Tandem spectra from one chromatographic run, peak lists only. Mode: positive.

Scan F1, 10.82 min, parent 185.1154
Main peaks, >20%: m/z 55.052, 83.015, 84.960, 88.953, 113.977, 120.954, 120.965, 122.969, 135.021, 136.984, 152.983, 153.031, 166.994, 171.050
Other peaks, <20%: m/z 95.085, 104.958, 106.974, 110.959, 112.977, 123.028, 123.110, 137.035, 137.983, 142.948, 154.978, 157.097, 167.045, 185.113

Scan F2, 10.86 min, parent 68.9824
Main peaks, >20%: m/z 68.982
Other peaks, <20%: m/z 69.012

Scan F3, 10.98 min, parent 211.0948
Main peaks, >20%: m/z 84.960, 99.079, 123.012, 123.079, 146.959, 147.040, 162.018, 162.980, 178.960, 179.054, 192.938, 211.094
Other peaks, <20%: m/z 69.027, 82.966, 84.994, 102.935, 166.938, 169.919, 178.913

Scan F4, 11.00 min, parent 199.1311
Main peaks, >20%: m/z 84.959
Other peaks, <20%: m/z 76.997, 104.954, 116.930, 124.939, 124.990, 125.938, 127.976, 135.019, 136.983, 137.035, 138.962, 139.915, 140.985, 148.953, 150.967, 155.951, 166.960, 166.991, 168.984, 170.002, 180.972

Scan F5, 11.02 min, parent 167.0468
Main peaks, >20%: m/z 134.959, 167.044
Other peaks, <20%: m/z 88.955, 116.986, 120.979, 134.938, 135.022, 136.938, 136.979, 137.035, 139.108, 144.985, 148.963, 149.001, 158.973

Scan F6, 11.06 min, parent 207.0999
Main peaks, >20%: m/z 84.956, 105.067, 121.071, 126.963, 140.958, 142.981, 144.916, 147.082, 151.922, 156.977, 160.950, 162.937, 174.966, 174.993, 188.899, 188.945, 207.101
Other peaks, <20%: m/z 74.061, 105.119, 126.987, 127.007, 162.965, 162.992, 170.930, 189.187

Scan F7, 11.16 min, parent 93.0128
Main peaks, >20%: m/z 93.013
Other peaks, <20%: m/z 63.000, 68.983, 75.001, 84.961, 85.960

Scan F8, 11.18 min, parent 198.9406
Main peaks, >20%: m/z 84.960, 124.939, 168.981
Other peaks, <20%: m/z 57.081, 70.982, 116.931, 120.953, 121.097, 134.941, 134.991, 135.022, 136.986, 149.008, 150.964, 151.000, 152.158, 154.950, 159.926, 165.042, 166.962, 166.993, 167.049, 168.999, 181.098, 184.205

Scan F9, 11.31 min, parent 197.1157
Main peaks, >20%: m/z 197.116
Other peaks, <20%: m/z 134.941, 136.976, 150.967, 162.944, 164.928, 164.956, 164.971, 165.007, 165.050, 165.971, 178.909, 178.933, 179.059

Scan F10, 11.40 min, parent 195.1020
Main peaks, >20%: m/z 84.960, 118.949
Other peaks, <20%: m/z 90.978, 101.938, 119.010, 126.946, 133.048, 136.049, 136.932, 147.020, 148.957, 159.085, 161.930, 162.936, 162.971, 163.014, 164.946, 176.895, 176.953, 177.031, 177.979, 195.098

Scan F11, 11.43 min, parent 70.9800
Main peaks, >20%: m/z 71.050
Other peaks, <20%: m/z 70.966, 70.979, 71.095

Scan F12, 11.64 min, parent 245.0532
Main peaks, >20%: m/z 84.960, 144.963, 180.965, 199.043, 227.041
Other peaks, <20%: m/z 58.963, 103.057, 113.037, 114.948, 120.967, 150.952, 153.003, 161.920, 181.063, 182.906, 182.986, 185.045, 194.938, 195.023, 195.049, 197.028, 208.921, 212.915, 214.872, 216.927, 223.193, 224.907, 226.898

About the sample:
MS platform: 6545 Q-TOF LC/MS
Study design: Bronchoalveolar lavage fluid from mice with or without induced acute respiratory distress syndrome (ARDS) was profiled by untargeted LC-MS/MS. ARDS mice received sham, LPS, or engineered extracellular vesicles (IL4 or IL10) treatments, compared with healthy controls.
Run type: blank
Project: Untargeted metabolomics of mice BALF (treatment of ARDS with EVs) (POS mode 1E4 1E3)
